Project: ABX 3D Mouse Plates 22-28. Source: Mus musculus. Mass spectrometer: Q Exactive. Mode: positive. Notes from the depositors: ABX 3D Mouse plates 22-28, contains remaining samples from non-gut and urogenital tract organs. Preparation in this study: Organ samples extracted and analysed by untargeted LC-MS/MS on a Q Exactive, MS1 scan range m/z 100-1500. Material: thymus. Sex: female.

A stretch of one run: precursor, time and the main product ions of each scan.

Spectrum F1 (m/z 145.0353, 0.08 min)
62.930 [4]
84.960 [11]
97.007 [6]
104.009 [4]
118.968 [3]
121.966 [17]
122.019 [100]
126.956 [5]

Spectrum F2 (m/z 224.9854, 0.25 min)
84.044 [4]
86.096 [100]
127.896 [4]
136.023 [6]
164.954 [96]
165.957 [6]
216.146 [5]
224.986 [19]

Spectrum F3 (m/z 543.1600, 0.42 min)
72.101 [4]
106.072 [3]
136.061 [40]
159.028 [100]
198.202 [4]
275.075 [17]
291.072 [6]
348.955 [4]
350.872 [4]

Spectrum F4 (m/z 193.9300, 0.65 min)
58.066 [31]
107.049 [3]
135.044 [100]
170.914 [24]
188.925 [43]
193.930 [34]

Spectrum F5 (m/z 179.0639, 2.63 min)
58.066 [4]
96.937 [2]
119.049 [5]
155.975 [4]
164.040 [7]
174.985 [6]
179.064 [100]

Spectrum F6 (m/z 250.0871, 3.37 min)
143.095 [3]
202.120 [90]
203.122 [5]
203.939 [3]
208.944 [4]
226.955 [11]
250.087 [100]

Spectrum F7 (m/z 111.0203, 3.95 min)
69.934 [6]
70.942 [39]
70.958 [13]
77.999 [6]
83.061 [3]
87.004 [28]
88.004 [100]
88.953 [14]
89.002 [18]
97.010 [34]
98.007 [5]

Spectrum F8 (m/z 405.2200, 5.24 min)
61.046 [4]
151.810 [5]
199.177 [6]
310.161 [6]
405.218 [100]

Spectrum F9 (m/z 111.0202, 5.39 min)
70.942 [17]
70.958 [5]
77.999 [10]
78.999 [5]
87.004 [42]
88.004 [100]
88.952 [5]
89.002 [23]
97.010 [34]
98.007 [7]

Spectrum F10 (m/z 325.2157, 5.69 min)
57.034 [12]
57.070 [12]
67.055 [28]
81.070 [39]
85.101 [25]
93.070 [11]
95.086 [34]
113.096 [41]
123.116 [20]
141.127 [71]
155.107 [100]
159.116 [12]
223.206 [46]
325.212 [61]

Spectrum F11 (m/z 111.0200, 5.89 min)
70.942 [11]
70.958 [5]
77.999 [7]
78.999 [4]
87.004 [31]
88.004 [100]
88.952 [4]
89.002 [23]
97.010 [33]
98.007 [8]

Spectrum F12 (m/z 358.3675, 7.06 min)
65.910 [5]
70.066 [5]
88.076 [6]
115.964 [13]
117.960 [13]
143.823 [6]
184.073 [6]
215.060 [7]
358.368 [100]

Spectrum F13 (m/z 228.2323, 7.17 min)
56.062 [5]
163.988 [15]
164.862 [7]
164.985 [33]
185.122 [7]
188.000 [10]
228.232 [100]

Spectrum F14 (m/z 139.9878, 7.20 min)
57.935 [18]
74.097 [6]
98.961 [10]
116.972 [100]
139.988 [5]

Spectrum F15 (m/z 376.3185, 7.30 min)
97.068 [2]
97.409 [2]
335.167 [4]
376.319 [100]

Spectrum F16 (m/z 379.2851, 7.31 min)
81.070 [25]
95.086 [43]
105.070 [31]
119.085 [39]
121.101 [47]
133.101 [34]
161.132 [26]
171.117 [25]
185.133 [16]
203.179 [59]
245.227 [37]
269.227 [58]
287.237 [100]
379.282 [60]

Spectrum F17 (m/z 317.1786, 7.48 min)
56.965 [4]
76.911 [1]
91.054 [2]
115.964 [2]
117.960 [3]
258.720 [2]
317.179 [100]

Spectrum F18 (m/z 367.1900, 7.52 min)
116.972 [36]
116.984 [21]
131.000 [18]
158.995 [26]
170.995 [17]
173.011 [53]
174.990 [58]
177.006 [27]
187.026 [14]
189.006 [46]
191.021 [16]
285.135 [28]
303.146 [100]
321.157 [49]

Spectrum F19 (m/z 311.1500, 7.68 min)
131.000 [34]
140.984 [11]
143.000 [23]
157.016 [16]
167.037 [12]
170.995 [24]
174.990 [51]
181.052 [15]
185.011 [52]
189.006 [100]
195.068 [13]
199.026 [25]
203.021 [43]
209.084 [10]

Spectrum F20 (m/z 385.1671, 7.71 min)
131.000 [11]
140.985 [43]
143.000 [21]
155.001 [10]
167.000 [10]
169.016 [20]
170.995 [33]
174.990 [31]
185.011 [24]
189.006 [100]
191.037 [10]
203.020 [10]
209.011 [11]
385.167 [88]

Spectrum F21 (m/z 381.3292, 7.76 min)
91.909 [2]
129.048 [21]
145.043 [21]
196.930 [2]
238.805 [2]
363.319 [5]
367.046 [2]
381.330 [100]

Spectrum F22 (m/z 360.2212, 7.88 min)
95.086 [3]
319.194 [100]
320.199 [10]
337.205 [53]

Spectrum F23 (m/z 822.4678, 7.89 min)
62.982 [9]
86.097 [4]
88.998 [25]
162.907 [7]
184.073 [26]
327.227 [100]
328.229 [10]
430.176 [13]
444.155 [3]

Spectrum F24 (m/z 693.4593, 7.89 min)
134.133 [5]
143.000 [6]
170.995 [9]
174.990 [18]
181.053 [6]
184.073 [15]
185.011 [7]
189.005 [34]
199.026 [7]
203.021 [9]
225.042 [22]
239.057 [6]
337.166 [100]
338.171 [5]

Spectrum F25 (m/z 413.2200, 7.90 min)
131.000 [31]
157.016 [36]
166.985 [42]
167.037 [26]
181.053 [29]
189.005 [27]
195.068 [22]
203.021 [21]
205.002 [29]
231.016 [52]
245.032 [100]
259.047 [83]
273.063 [38]
413.219 [91]

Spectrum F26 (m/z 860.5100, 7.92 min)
86.097 [30]
124.999 [6]
139.956 [6]
144.892 [6]
181.924 [6]
184.073 [100]
185.077 [8]
268.003 [38]
283.998 [51]
637.524 [7]

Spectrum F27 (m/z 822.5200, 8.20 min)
86.097 [28]
146.982 [10]
170.863 [5]
184.073 [100]
387.797 [5]
472.289 [6]
546.832 [6]
695.540 [6]
704.776 [6]

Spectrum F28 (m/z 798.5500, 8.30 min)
67.055 [4]
81.070 [5]
86.097 [36]
91.054 [3]
95.086 [4]
146.982 [6]
162.956 [20]
184.073 [100]
410.390 [3]
748.716 [3]

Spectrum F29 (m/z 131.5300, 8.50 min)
62.929 [3]
78.999 [5]
87.004 [7]
88.004 [100]
89.002 [24]
97.010 [32]
98.007 [8]
115.964 [19]
116.972 [6]
117.960 [4]

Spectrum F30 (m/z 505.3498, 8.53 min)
56.056 [6]
79.061 [7]
86.097 [40]
125.000 [9]
268.016 [8]
355.979 [8]
491.320 [7]
505.350 [100]
